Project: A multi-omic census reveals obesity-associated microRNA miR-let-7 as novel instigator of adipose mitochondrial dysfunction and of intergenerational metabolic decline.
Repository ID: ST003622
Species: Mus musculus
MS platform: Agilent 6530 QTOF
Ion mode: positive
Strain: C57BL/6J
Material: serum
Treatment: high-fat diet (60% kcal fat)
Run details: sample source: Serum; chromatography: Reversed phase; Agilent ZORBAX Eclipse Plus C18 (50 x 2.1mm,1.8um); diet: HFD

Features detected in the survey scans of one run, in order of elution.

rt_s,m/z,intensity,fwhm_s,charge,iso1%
266,467.193,3.2e3,2,-,-
266,263.175,1.3e3,1,-,-
266,343.136,1.2e3,2,-,-
266,127.111,1.0e3,3,-,-
266,527.212,9.5e2,1,-,-
266,239.129,8.6e2,4,-,-
266,277.100,7.7e2,3,-,-
266,319.174,4.0e3,2,-,-
266,512.913,1.2e3,3,-,-
266,253.123,1.2e3,2,-,-
266,261.979,8.5e2,2,-,-
266,213.111,1.5e3,3,-,-
266,297.188,1.1e3,2,-,-
266,309.133,1.0e3,6,-,-
266,97.064,7.6e2,3,-,-
267,421.203,2.5e3,2,1,27
267,226.144,1.1e3,1,-,-
267,723.370,9.3e2,2,3,118
267,465.198,8.4e2,4,-,-
267,670.386,8.4e2,2,-,-
267,302.196,7.0e2,4,-,-
267,332.205,6.9e2,7,-,-
267,497.228,1.6e3,1,-,-
267,217.122,9.9e2,1,-,-
267,64.082,8.6e2,14,-,-
267,125.987,3.3e3,31,-,-
267,380.191,2.3e3,2,-,-
268,210.170,4.0e3,5,1,15
268,117.091,3.4e3,4,-,-
268,430.230,2.0e3,2,-,-
268,231.102,1.9e3,4,-,-
268,42.035,1.5e3,3,-,-
268,277.096,1.1e3,4,-,-
268,175.133,1.1e3,3,-,-
268,497.134,3.3e3,2,-,-
268,435.180,1.9e3,3,-,-
268,59.054,1.9e3,4,-,-
268,519.117,1.4e3,2,-,-
268,195.995,1.1e3,12,-,-
268,460.246,8.9e2,1,-,-
